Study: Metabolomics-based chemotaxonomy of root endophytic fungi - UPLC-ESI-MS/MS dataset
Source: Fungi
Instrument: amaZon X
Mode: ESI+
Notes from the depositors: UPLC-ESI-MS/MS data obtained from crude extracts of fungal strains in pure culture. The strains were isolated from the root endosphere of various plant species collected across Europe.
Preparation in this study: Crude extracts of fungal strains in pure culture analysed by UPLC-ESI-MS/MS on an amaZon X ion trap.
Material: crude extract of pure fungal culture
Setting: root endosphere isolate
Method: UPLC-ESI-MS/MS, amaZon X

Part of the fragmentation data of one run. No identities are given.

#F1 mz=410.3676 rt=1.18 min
m/e|Int.
119.1470|5.1
162.0381|14.8
163.0502|6.2
171.0284|5.3
171.1807|3.1
173.1156|7.4
185.0529|6.1
190.0605|19.5
191.0385|7.3
214.9904|6.2
228.1470|7.1
248.1478|3.5
273.2719|4.0
283.1381|100.0
284.2316|11.4
288.8610|3.8
290.1155|9.5
303.0845|2.7
305.9001|2.4
323.1775|11.4
325.0844|3.7
349.9283|6.2
363.2439|3.1
368.0882|9.4
373.3030|10.9
373.8653|3.4
374.1175|25.0
377.2097|5.1
380.0843|3.1
388.3363|5.6
389.6985|5.3
391.4280|3.3
393.2404|4.8
394.4005|2.9
402.4295|3.9
408.2404|2.6

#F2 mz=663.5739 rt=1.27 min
m/e|Int.
301.0842|9.4
362.3342|6.7
381.0222|6.4
419.0217|7.2
450.2719|6.7
467.1788|8.6
494.8029|6.6
495.1805|5.7
496.3716|8.4
528.3037|5.7
535.6152|5.6
539.0883|6.5
551.0131|15.1
551.2117|14.2
552.2194|21.9
552.4391|7.9
553.2386|13.5
553.5027|7.4
563.3969|18.1
571.8388|6.1
573.1472|6.3
585.2406|4.8
588.0319|6.2
600.0533|5.3
601.0532|4.8
601.8340|6.3
606.9282|5.7
607.2891|100.0
608.1419|35.8
608.3472|15.1
608.9283|18.2
614.6783|6.5
625.7099|6.2
626.6157|8.1
642.0529|16.9
654.3031|7.4

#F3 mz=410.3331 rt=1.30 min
m/e|Int.
162.0563|26.6
163.0872|14.1
189.9395|28.3
190.1068|20.9
212.8965|4.2
213.0888|5.2
234.9270|3.2
247.9586|4.1
261.2798|7.6
274.0219|10.1
283.1624|100.0
284.0424|20.8
289.0219|7.3
291.1777|4.0
317.2090|8.4
320.1829|5.7
324.8707|8.0
335.3021|2.3
335.9631|5.7
337.3376|3.6
347.0217|4.0
351.1777|4.3
363.1789|3.1
367.8639|2.0
369.8658|2.3
375.1153|7.5
383.3028|3.0
384.7390|2.1
388.4330|12.6
389.8040|11.6
391.1917|5.3
391.4019|9.1
392.8681|5.6
393.1794|20.5
393.8445|4.2
396.9882|1.8

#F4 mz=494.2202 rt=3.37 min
m/e|Int.
219.1761|14.8
229.1490|37.6
260.7311|14.7
294.0070|16.4
307.8346|14.4
316.0373|41.5
316.9790|17.2
317.8209|39.8
318.0407|23.5
320.3904|19.6
321.0093|20.8
321.6970|23.1
323.1548|27.3
325.0843|20.1
333.8351|14.4
334.7521|49.6
335.1837|61.8
335.7683|17.4
336.0648|30.4
336.8068|24.8
337.3395|15.3
338.4150|17.8
343.1477|22.4
343.7706|48.9
363.0467|24.6
375.2193|20.7
385.1782|17.0
386.3677|17.5
392.9928|15.2
395.0616|21.3
431.0257|100.0
431.2634|27.3
432.9809|23.1
440.1089|32.8
453.7111|39.5
486.7111|27.4

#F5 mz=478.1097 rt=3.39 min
m/e|Int.
229.1154|6.9
281.0851|5.8
300.0237|5.0
300.3695|10.7
302.0012|9.0
304.7409|5.2
331.8685|7.7
352.0233|6.6
363.8347|5.1
401.9593|7.1
409.1664|10.7
415.0797|100.0
416.0892|23.9
417.0604|16.5
430.9832|11.4
431.2542|8.3
431.9565|6.1
432.9907|5.0
434.1100|5.7
434.7558|4.6
435.7088|12.2
435.9667|13.2
436.7405|10.7
438.7735|11.3
439.1388|7.6
439.9385|5.7
440.1598|13.4
442.9731|12.1
445.0850|9.6
445.4607|9.8
446.9907|6.8
454.3669|6.3
458.1937|7.4
459.1450|6.4
460.1965|5.9
461.2220|6.4

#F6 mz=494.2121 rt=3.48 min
m/e|Int.
185.8969|26.4
236.9592|27.9
273.8343|20.1
283.1154|40.8
324.0844|35.4
346.0529|29.9
351.1778|27.6
361.1155|49.0
365.1776|29.9
375.0879|100.0
375.3861|23.7
380.8967|55.5
387.8977|33.7
413.2092|29.0
415.2405|65.3
418.8665|37.1
420.8355|28.2
425.4905|40.9
430.0531|38.9
434.1474|29.5
436.2097|91.7
447.1193|34.1
448.0942|42.4
449.0842|45.5
451.2094|39.3
455.1152|21.8
455.5548|19.6
457.8352|30.2
472.7719|46.5
474.4906|35.3
475.2427|27.5
476.0177|73.5
476.1583|22.2
477.3251|96.4
478.9905|32.9
484.9905|22.6

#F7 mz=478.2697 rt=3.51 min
m/e|Int.
154.1153|28.3
188.0533|26.7
210.0217|29.2
228.9636|42.7
249.0140|60.4
253.1175|31.0
263.0529|29.5
301.3656|25.7
322.2400|23.6
327.3081|38.9
331.9909|30.3
354.4061|26.6
357.1466|24.4
363.9588|24.5
376.7404|30.3
380.1039|61.1
399.6785|46.9
404.7728|37.4
415.0966|100.0
416.3970|68.2
417.3343|37.5
418.0845|27.2
418.8040|38.7
425.0534|35.1
427.0226|33.9
438.3048|56.1
439.1385|39.3
440.9608|23.9
442.2437|26.7
444.4599|70.1
448.2094|46.5
448.7719|80.4
459.2730|48.8
460.1489|87.5
462.1776|31.2
468.0530|23.7

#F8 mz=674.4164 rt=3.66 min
m/e|Int.
227.0493|3.1
233.1691|5.5
244.1336|25.9
244.8756|4.4
314.1047|3.9
332.0217|4.3
365.9296|1.7
371.8969|3.5
373.0241|2.1
392.0847|3.2
443.9902|1.7
474.0226|2.9
479.9978|2.1
497.2095|1.7
500.8658|3.4
504.1593|100.0
505.1921|28.5
509.1159|3.3
540.3345|3.6
543.1468|4.1
569.0216|1.7
578.1149|1.7
600.4154|1.9
607.0222|3.7
611.1780|3.8
613.5543|1.5
619.5270|4.9
626.5721|2.9
627.7872|1.9
629.1781|1.7
637.0292|3.3
638.5631|4.4
639.9221|3.4
651.5530|8.4
656.1867|4.2
663.2454|5.1

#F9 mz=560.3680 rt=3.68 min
m/e|Int.
199.0297|31.6
217.0808|100.0
218.0935|19.9
249.0220|29.5
275.0530|28.3
284.1154|14.5
292.9597|26.2
297.0840|18.1
316.1948|18.7
330.1488|33.7
344.9620|20.5
393.0530|15.3
397.0530|17.3
426.0844|24.1
443.1789|24.1
463.9910|15.6
471.8919|19.1
476.6787|23.1
479.1779|17.2
481.0845|21.1
489.0846|25.4
496.2407|47.5
498.1470|25.0
499.2125|25.3
521.0219|19.3
523.1949|14.0
527.4594|31.7
529.0159|32.9
539.9280|16.5
542.1675|20.9
544.0258|14.3
544.2418|29.6
547.0530|25.0
547.8984|16.8
550.9905|17.8
551.4785|17.6

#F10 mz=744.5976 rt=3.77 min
m/e|Int.
486.0624|13.3
487.0917|10.9
488.1008|9.4
511.0650|9.4
524.7377|5.7
525.2025|9.6
525.4652|6.4
525.9464|5.3
526.5198|7.3
527.1067|12.6
527.3665|3.8
527.8719|5.7
528.2123|5.2
529.1431|100.0
530.1162|49.6
530.8916|6.9
531.1478|22.1
547.3259|4.8
548.0897|6.5
548.7595|3.7
550.0377|6.7
560.8728|15.2
561.3019|9.4
561.9823|5.4
562.6274|7.4
563.1615|4.7
581.6668|7.1
582.0778|8.7
610.9142|4.8
663.0812|5.4
679.0939|15.7
680.1566|9.3
681.0588|99.9
682.0291|33.0
682.2812|6.8
682.9918|11.1

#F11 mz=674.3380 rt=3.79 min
m/e|Int.
197.1808|3.9
227.1394|7.0
244.0819|43.3
344.0981|6.5
352.1110|3.6
429.3028|4.6
443.1849|4.1
468.3674|5.5
475.1456|3.6
484.9868|3.7
503.8204|4.7
504.1570|100.0
505.1595|17.3
535.9997|4.3
553.1158|4.5
576.0219|5.9
577.0533|4.6
581.5532|7.6
582.8032|3.7
603.8672|3.8
611.9146|4.2
612.8594|5.7
620.0010|3.8
625.6470|6.5
627.3405|9.9
629.9257|6.1
634.8657|3.8
635.9941|7.1
636.9156|8.9
637.8033|3.9
638.0495|4.2
639.1629|7.9
640.1769|4.4
655.8113|4.4
656.3373|3.8
656.9031|5.4

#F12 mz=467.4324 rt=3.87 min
m/e|Int.
184.9597|16.9
194.0844|30.6
201.0532|13.8
225.1155|20.5
257.0650|30.7
271.9283|20.9
333.0530|19.6
354.0532|23.9
366.3974|15.6
377.0532|22.9
378.2409|18.9
379.3694|20.5
381.9279|36.6
391.1174|14.9
396.9323|15.0
399.9593|21.0
403.0229|14.0
404.2719|12.8
406.1073|29.1
408.4633|21.0
414.1154|12.1
420.0831|32.6
421.3670|27.8
423.1248|100.0
424.1819|12.4
432.0219|11.9
435.9701|25.9
436.9908|18.8
441.2525|20.7
444.1780|20.4
445.8344|13.5
447.2435|12.6
449.1637|30.6
450.2298|29.2
451.0184|21.5
457.0612|33.1

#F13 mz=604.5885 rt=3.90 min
m/e|Int.
169.0527|1.3
197.0473|3.3
209.0668|1.2
227.0091|4.9
229.1144|3.9
233.1129|1.6
261.0962|5.2
275.0739|1.5
293.0448|3.4
326.1193|17.7
327.0916|4.4
342.1493|2.8
352.1269|1.3
360.1186|15.5
371.9027|1.4
426.0023|1.3
435.3402|1.1
441.1725|4.8
443.0386|2.6
443.2397|1.1
444.2722|2.5
461.2046|15.6
462.2202|5.2
471.1674|2.6
489.1475|100.0
490.1378|24.5
491.1583|1.8
497.0540|1.5
507.1815|3.9
508.2106|1.4
540.0356|1.1
558.9763|2.0
567.7790|1.1
585.2921|1.5
586.1653|6.0
588.2974|1.3

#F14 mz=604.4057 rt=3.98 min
m/e|Int.
169.1288|4.4
197.0834|2.4
226.9979|3.5
233.0761|3.4
245.0484|2.2
261.1094|5.2
293.0684|7.9
316.1586|2.8
326.0955|12.5
327.1312|2.7
342.0677|2.6
360.0811|8.1
376.0226|3.2
392.0354|2.4
418.0781|4.6
426.0954|3.9
430.1471|4.8
441.1932|7.1
453.3033|2.5
461.2174|25.7
462.2676|4.5
472.2046|2.6
484.1479|2.5
489.1413|100.0
490.1947|16.4
507.1133|2.9
508.0005|4.8
511.0269|2.1
525.3004|3.8
557.8418|2.5
559.0364|2.5
568.0725|5.0
569.2309|2.6
585.8540|2.2
587.0035|5.3
596.0557|2.7

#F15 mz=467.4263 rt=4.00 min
m/e|Int.
159.1465|19.7
242.2484|20.4
242.8972|24.0
243.8967|29.2
256.9599|24.6
258.2115|33.4
312.9946|18.7
332.9281|34.0
336.2406|33.1
354.0347|51.8
356.1333|42.1
363.2408|24.9
387.0843|59.7
402.2406|53.1
404.0837|18.9
404.3379|35.8
406.1783|30.8
409.2092|61.6
411.9908|24.7
419.9915|24.9
423.1112|20.9
429.9001|33.4
431.0216|27.6
431.8968|50.1
438.4282|22.2
439.0531|21.3
441.1467|46.8
445.7093|31.3
445.9041|21.1
449.1772|100.0
450.1101|59.8
451.0388|29.3
451.7139|28.2
457.3969|52.2
458.0533|23.2
465.7411|26.9

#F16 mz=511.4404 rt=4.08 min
m/e|Int.
200.1157|9.0
212.8968|8.7
213.1521|9.5
229.1660|9.1
257.2036|10.7
258.9286|18.8
273.1472|13.0
291.9292|9.3
292.1836|10.6
305.1263|13.0
312.1028|12.2
317.0844|11.4
331.1395|12.9
345.0674|20.7
360.9993|11.2
368.0447|20.0
376.1842|14.9
378.0640|17.0
379.1953|36.6
391.0844|8.7
396.1781|9.3
405.2093|11.8
411.7094|11.2
463.9281|15.1
467.1638|100.0
468.1878|10.0
469.2388|10.4
472.0532|15.0
475.0244|36.7
480.3662|14.3
491.7093|14.5
492.0359|14.1
492.9474|30.9
493.1142|13.4
495.0665|8.8
495.2953|8.7

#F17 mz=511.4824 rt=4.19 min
m/e|Int.
271.1134|10.8
285.1781|11.5
287.0217|6.5
287.9602|8.5
312.1274|11.2
317.0662|9.8
324.2405|6.9
331.0473|8.8
363.2085|7.1
377.9012|11.2
381.1158|100.0
393.1468|8.3
394.0532|7.3
413.0846|12.5
418.0244|8.1
421.1157|8.2
427.2723|6.5
440.1157|6.9
440.8970|6.7
446.9934|18.3
450.2110|6.5
458.9597|6.4
467.2695|13.1
473.8990|18.6
475.0656|11.9
475.8614|9.5
482.2092|8.6
486.4285|11.6
490.9552|8.7
493.1999|29.4
494.1479|6.5
494.8668|12.5
495.2184|13.3
496.2520|27.1
501.1170|16.7
509.6827|18.9

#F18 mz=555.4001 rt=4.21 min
m/e|Int.
215.0848|5.1
230.0839|18.3
244.0851|13.4
245.0820|5.4
257.0873|5.8
301.0098|8.1
319.2190|7.7
357.8077|10.5
361.0436|14.6
374.0947|8.5
379.1917|5.3
396.2097|5.6
405.0443|6.5
424.3045|8.0
448.1543|5.8
464.0721|6.4
467.0947|20.3
468.2639|6.8
491.2008|6.2
493.0772|16.4
493.2858|8.1
503.0467|5.8
510.1917|5.5
511.1981|100.0
512.2722|24.3
518.1099|13.8
519.1902|8.0
523.2101|5.6
527.2093|5.5
535.1284|6.9
536.1871|28.1
536.3114|6.2
536.7946|7.2
537.1845|18.1
537.3322|7.1
539.0979|11.6

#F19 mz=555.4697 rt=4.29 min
m/e|Int.
244.0531|15.0
310.1108|19.7
317.0532|24.9
319.9281|18.1
326.0621|26.6
342.1155|19.1
377.0316|14.5
379.0154|21.3
393.0672|19.2
401.9593|18.4
421.8048|29.8
424.4286|14.7
425.9909|40.6
429.3067|25.7
440.1805|19.4
448.4594|41.7
449.2418|16.2
452.1164|14.9
455.1469|28.4
456.1160|23.3
466.0218|33.5
490.9554|20.6
491.3004|23.0
493.3023|44.1
496.0548|15.3
510.0649|25.7
511.1710|100.0
512.1869|65.0
514.3775|37.9
533.8655|13.7
537.0799|67.3
538.3091|22.3
538.5070|23.3
539.1224|19.9
541.9592|19.8
553.6819|28.1

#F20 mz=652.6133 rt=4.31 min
m/e|Int.
227.0153|4.0
244.0809|72.2
245.1126|12.6
324.0532|1.9
345.1156|1.5
381.1673|4.7
382.2584|1.9
389.0531|2.8
409.2461|18.0
410.0444|1.7
426.5219|2.6
439.0533|1.5
439.7549|5.7
440.1810|100.0
440.9347|4.4
441.1420|14.1
441.8235|1.8
461.9626|1.8
512.1469|1.5
553.1619|2.1
563.0276|2.4
570.1159|2.4
577.2990|7.2
589.1469|1.8
591.4904|1.9
599.0562|1.7
604.7655|1.8
606.1132|2.4
615.1860|13.2
616.1871|2.6
617.5532|1.8
618.1362|2.7
621.5532|1.9
633.3069|1.5
633.8030|1.5
635.2305|3.9

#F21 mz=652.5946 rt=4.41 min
m/e|Int.
197.1694|6.9
227.0259|5.0
244.1131|75.5
245.0758|19.3
275.1600|4.3
310.1682|10.6
317.2094|4.6
341.1155|6.0
365.3969|7.0
376.0842|4.6
381.4343|5.5
384.0856|7.6
406.1754|6.0
407.9293|6.6
408.8638|6.0
409.1700|13.6
427.1696|32.0
428.8940|6.4
440.2122|100.0
441.1969|33.5
485.5554|4.2
519.4280|6.3
557.2417|4.4
563.8657|4.7
582.0239|6.6
590.0247|4.2
590.5538|4.4
602.1472|4.3
608.0559|4.5
615.1533|14.4
616.2372|6.6
617.0399|5.0
617.9952|4.6
630.4905|5.9
632.1507|6.0
643.3668|5.4

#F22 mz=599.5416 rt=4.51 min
m/e|Int.
172.0529|15.4
293.9593|16.6
344.2719|16.2
346.9907|14.6
371.1467|17.6
394.9289|17.7
423.1357|17.3
438.9596|17.0
450.3400|15.7
466.2531|14.9
493.1185|22.2
508.9464|14.6
509.4604|18.8
512.1821|24.1
525.1212|16.3
526.8969|18.2
537.3165|20.2
537.8031|19.6
539.4238|27.7
541.2329|28.4
550.9906|16.7
552.9149|25.2
554.2072|26.1
555.1205|58.3
555.3576|66.4
556.0471|35.1
557.1339|100.0
563.0706|21.3
563.9695|32.9
570.0845|23.3
580.7406|27.7
581.2950|21.4
581.4968|19.8
581.9288|32.8
586.8429|20.1
588.3969|18.2

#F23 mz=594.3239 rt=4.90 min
m/e|Int.
339.1270|20.1
340.0611|14.1
341.0190|9.2
351.9378|13.2
353.1662|32.5
357.9659|16.9
359.1192|9.2
359.3619|11.6
359.8601|16.8
360.3794|11.7
361.0800|32.3
362.1312|11.4
364.4259|9.5
365.1033|13.2
371.8581|12.1
375.0645|9.5
391.2689|13.7
392.7065|14.3
397.0786|14.9
514.1488|12.2
548.0386|15.5
548.3493|10.6
549.0306|16.6
549.5403|12.8
550.0656|13.4
552.9910|10.8
555.0104|14.3
559.1613|23.1
560.0101|11.6
567.5219|10.0
570.7729|18.7
575.3294|14.2
576.1914|23.6
577.2313|100.0
578.2330|21.0
580.9586|12.9

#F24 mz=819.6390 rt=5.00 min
m/e|Int.
347.8780|30.7
376.1380|29.9
474.2093|26.3
481.1045|63.8
493.1781|36.0
522.9391|28.4
534.1019|32.9
554.9049|33.0
562.9113|42.7
564.0244|48.4
570.0972|74.1
571.0050|100.0
572.0133|34.6
573.0598|51.7
604.9978|55.5
607.2196|28.8
617.3551|46.0
630.0897|35.7
645.3517|26.3
690.3042|41.7
693.5546|26.0
717.0804|49.1
725.8795|37.8
727.1921|27.2
754.6790|41.6
756.1402|33.3
769.1634|31.6
771.8864|27.2
773.4263|30.6
780.8060|51.1
782.1940|84.0
783.0436|28.0
785.7098|26.5
790.5844|33.7
799.9828|50.4
801.2416|36.7

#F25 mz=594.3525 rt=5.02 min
m/e|Int.
275.1016|28.7
293.0151|16.7
305.0988|65.1
306.0760|34.8
311.0104|24.1
323.1427|44.6
339.1185|23.8
340.0399|28.6
341.1381|100.0
342.1463|29.1
343.1449|22.3
346.0433|15.9
358.0833|27.2
358.3952|16.0
359.1396|29.5
359.7252|33.7
360.2247|22.6
360.7889|16.9
361.6854|14.7
363.3541|19.1
363.7993|15.1
390.8922|18.1
393.3113|18.8
393.9225|21.4
415.1145|24.1
556.1906|23.8
556.9550|26.0
557.2748|28.2
558.0457|60.3
559.0342|33.6
560.1543|24.7
574.9615|27.6
576.1276|24.0
576.9320|22.7
577.2496|83.8
578.2382|25.5

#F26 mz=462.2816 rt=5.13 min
m/e|Int.
163.0446|6.4
282.0076|7.4
299.8926|8.7
300.2759|9.8
300.9963|13.7
301.3431|13.7
301.8737|8.4
302.0744|9.9
302.2783|7.2
302.7771|7.9
303.2613|8.8
304.0997|6.4
304.7592|6.3
305.2302|4.3
307.3083|3.9
308.3785|9.9
317.8629|6.7
318.2305|3.9
318.9753|9.2
319.2686|5.2
319.9356|5.8
320.1744|4.1
322.3890|4.8
324.8899|15.8
325.1748|18.8
346.1937|4.9
399.1014|100.0
400.0741|24.3
417.0532|12.3
420.2747|4.5
420.9227|5.3
421.7701|4.9
424.1103|5.8
459.7702|5.1
460.3967|15.8
460.7635|27.1

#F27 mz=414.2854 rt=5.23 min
m/e|Int.
133.1347|4.3
190.0531|6.0
202.9810|13.9
214.1155|4.3
223.9909|4.6
231.0854|9.2
235.9863|22.3
250.9504|100.0
251.9568|18.4
258.9346|8.2
264.9910|8.6
272.0762|5.7
272.3096|4.3
279.1780|4.7
280.0219|6.5
289.8116|7.6
309.2092|4.8
311.1157|5.6
325.0104|5.9
327.9906|4.3
335.9905|4.3
338.8656|6.3
353.0575|9.9
355.9770|6.2
368.0420|6.7
369.0877|4.2
370.9970|18.2
377.1468|5.8
384.0806|5.9
396.0138|11.8
396.1979|10.0
397.0579|12.9
398.2743|6.6
406.2094|5.3
410.8662|11.0
412.2938|8.6

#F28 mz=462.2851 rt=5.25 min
m/e|Int.
163.0433|22.4
188.1120|11.7
210.0310|43.5
221.0223|11.8
232.0880|31.9
286.0846|14.2
298.0852|13.2
300.0594|26.3
300.9473|19.9
301.2677|27.7
301.9199|22.9
302.1614|15.6
304.0057|20.8
307.0997|15.7
318.0033|16.0
319.3876|16.1
320.0405|24.9
322.2153|14.7
322.9624|12.1
323.7220|14.4
325.0402|31.6
325.2335|20.7
391.2759|12.3
399.0122|100.0
399.2386|26.8
400.0449|59.2
416.8842|13.6
418.8243|16.9
425.0939|15.7
425.3019|22.2
426.0938|15.3
427.1455|24.6
444.1680|19.1
445.1315|41.7
454.1873|14.3
460.7456|56.0

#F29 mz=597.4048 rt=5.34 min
m/e|Int.
296.9944|1.2
305.1160|18.0
306.1000|10.2
307.0369|3.3
308.0496|1.8
323.1036|6.4
341.1198|100.0
341.7532|1.5
342.0991|18.2
343.1094|2.6
344.0901|1.1
345.0763|2.2
346.1201|1.4
361.0975|1.3
362.7763|1.7
364.1874|1.0
369.6580|1.1
382.4446|1.1
390.9872|1.1
391.7841|1.2
392.8172|3.7
393.3615|5.7
393.7606|7.7
393.9270|2.2
394.1046|1.3
395.0004|1.8
526.1150|1.8
533.8370|1.0
543.9747|1.1
551.1632|2.5
558.0695|1.1
559.1713|8.6
560.1975|5.4
561.1067|16.6
562.2260|2.6
563.1379|3.7

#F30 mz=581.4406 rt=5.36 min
m/e|Int.
203.1781|1.4
249.0845|1.5
272.0648|4.0
289.1317|47.7
290.0993|15.3
291.0890|6.0
291.9106|1.6
292.1427|3.0
295.0544|2.1
307.0964|5.9
308.0783|2.8
309.0100|3.4
325.1104|100.0
326.1575|22.1
327.0527|10.8
328.1161|6.0
346.0699|2.0
347.1612|2.0
375.2395|1.4
379.0332|1.7
381.7576|2.2
409.0375|2.0
425.0904|1.4
447.2726|2.1
455.1156|1.4
505.7628|1.2
534.3242|1.9
535.3175|6.4
535.7745|2.3
544.0605|1.5
545.0221|1.3
548.4920|1.4
548.8077|1.9
552.6841|1.8
553.0267|2.2
562.3439|1.4

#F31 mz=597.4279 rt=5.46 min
m/e|Int.
305.1949|16.4
306.1133|47.6
307.1028|22.6
308.1204|18.9
323.0685|8.2
338.0236|9.4
340.0270|15.8
340.1847|12.5
341.1448|73.6
342.1084|100.0
343.0831|13.6
344.0778|39.6
345.1288|8.8
360.8972|10.7
391.3968|8.6
392.2528|9.4
445.0335|10.0
497.0844|9.3
526.1010|8.4
531.9906|9.4
533.1710|12.0
535.0280|11.1
544.3862|9.6
551.0496|11.4
559.1484|10.3
560.1111|19.3
561.1786|49.3
562.1605|21.9
563.1094|26.0
569.2271|8.5
578.1433|24.1
579.2095|9.3
580.1053|14.6
580.2953|10.6
581.1780|12.6
587.7460|9.3

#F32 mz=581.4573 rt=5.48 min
m/e|Int.
289.0503|100.0
311.2593|39.1
313.1495|31.6
325.1362|97.9
326.0817|85.1
327.1366|41.9
382.2892|26.2
395.6503|32.2
449.1428|43.6
463.1995|42.8
477.0320|67.3
492.0107|33.0
511.2720|25.8
517.0323|28.7
518.1459|44.3
523.1172|59.7
534.5549|26.8
535.2797|28.2
536.0500|25.2
536.9777|52.9
543.0414|25.3
544.2125|23.7
545.1423|30.7
545.9624|24.0
547.7825|23.9
552.2070|24.7
555.5838|24.3
556.6647|50.8
562.0026|33.1
563.1502|62.3
563.4001|36.0
563.5593|55.0
564.0492|29.4
565.2429|29.7
572.5219|34.0
573.1468|28.3

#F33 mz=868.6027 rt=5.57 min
m/e|Int.
378.3144|84.3
379.3358|19.0
380.3460|1.8
394.2452|7.7
395.3075|2.1
396.3425|12.5
397.3402|4.7
398.3245|2.8
412.2896|12.1
413.3042|3.4
414.3395|23.9
415.3203|7.7
416.3587|4.1
445.2014|3.0
574.3007|2.4
576.3019|3.4
577.4213|1.8
578.0862|1.6
702.3882|2.2
703.2751|2.0
704.3969|2.8
705.3235|3.5
720.3623|13.2
721.3978|6.1
722.3863|100.0
723.4152|43.8
724.3867|19.0
802.9907|1.6
808.4628|1.9
848.5079|2.4
850.4482|75.8
851.3998|38.3
852.4229|3.0
863.4543|3.7
865.3913|1.8
866.4355|40.1

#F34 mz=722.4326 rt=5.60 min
m/e|Int.
378.2984|57.9
379.2970|8.1
394.3264|4.3
396.3004|34.6
397.2950|7.1
398.3138|7.5
412.1689|4.4
414.2906|31.5
415.3138|4.4
416.3111|5.5
443.2511|5.7
541.3340|4.6
559.3424|5.9
560.3694|4.3
574.2628|11.1
576.3448|77.4
577.4109|16.9
578.2777|13.6
578.4510|10.4
586.9071|4.0
636.1095|4.9
659.3254|5.9
662.3414|5.4
663.3115|5.4
675.2659|5.4
686.0454|6.3
687.1642|4.0
702.2594|5.8
703.2603|5.9
703.9583|4.8
704.4075|100.0
705.3198|40.8
705.5533|8.7
706.4052|6.8
720.1771|5.6
720.4619|18.8

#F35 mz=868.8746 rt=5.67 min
m/e|Int.
378.2889|17.1
379.2704|3.7
380.2156|1.8
381.2616|2.1
394.3141|2.4
396.3445|6.4
398.3223|5.3
412.2333|6.9
414.3205|23.5
415.3274|8.3
416.3086|12.1
560.3073|1.7
576.2093|2.7
578.3678|4.7
703.4464|2.2
704.3467|5.3
705.3425|2.6
706.5274|4.7
707.3922|4.4
720.4176|8.0
721.4467|8.6
722.4191|100.0
723.3770|36.8
724.3896|67.1
725.4850|3.0
766.4626|2.7
820.3658|1.9
831.3380|2.8
848.3109|4.0
849.5376|1.8
850.4341|80.9
851.4470|34.7
852.4134|17.4
863.3619|2.0
863.6210|1.7
866.4111|59.4

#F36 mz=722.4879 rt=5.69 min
m/e|Int.
378.1548|9.6
378.3263|11.4
379.2834|5.6
394.2782|11.2
396.2964|23.7
397.2837|10.2
398.2925|11.5
412.1788|15.7
414.2964|35.2
415.3770|12.3
468.1768|10.6
542.1786|5.1
543.2043|6.2
560.3511|9.0
561.2128|4.7
574.2654|17.4
575.3485|5.5
576.3038|87.6
577.2401|23.1
578.3236|12.3
630.0655|10.6
660.2843|5.3
662.3195|5.0
679.6468|5.0
684.8560|7.5
686.1755|7.0
686.7134|4.9
688.1306|5.3
689.2789|5.2
700.8969|4.7
702.3157|13.3
703.4620|5.9
704.3828|100.0
705.3497|38.8
706.3293|15.0
720.4078|41.6

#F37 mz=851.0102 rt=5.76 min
m/e|Int.
362.2824|2.8
364.2768|24.7
365.2435|8.9
378.3233|8.7
379.3027|10.5
380.2861|12.3
381.3498|3.2
396.3061|23.0
397.3243|5.5
398.3483|6.0
410.2877|1.0
411.3452|1.1
558.2749|3.2
560.3086|2.1
670.0525|1.0
672.3082|1.0
688.3058|3.8
689.3951|1.3
704.4001|100.0
705.4026|41.9
706.3790|36.1
707.4521|4.2
812.2412|1.2
832.8039|1.0
834.4397|10.3
835.4227|5.2
839.1158|1.2
848.4232|2.3

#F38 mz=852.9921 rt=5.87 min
m/e|Int.
366.2411|1.2
367.3315|1.3
380.2294|1.8
398.3136|22.7
399.3405|12.2
560.3787|3.1
560.7145|1.4
561.3402|2.0
706.3909|100.0
707.3647|51.0
708.3503|10.6
709.2789|1.4

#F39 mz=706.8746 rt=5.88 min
m/e|Int.
366.3055|2.5
367.2744|1.9
380.3340|3.8
381.3592|3.3
398.2906|30.7
399.2827|17.3
400.2224|1.1
560.3473|100.0
561.3469|46.1
562.3394|7.1

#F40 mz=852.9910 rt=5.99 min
m/e|Int.
366.3051|1.0
380.3079|1.1
381.3599|1.4
382.3127|1.6
398.3281|19.2
399.3324|7.9
560.3906|2.3
561.3525|1.8
706.3867|100.0
707.3848|47.4
708.3844|10.0
709.4582|2.1
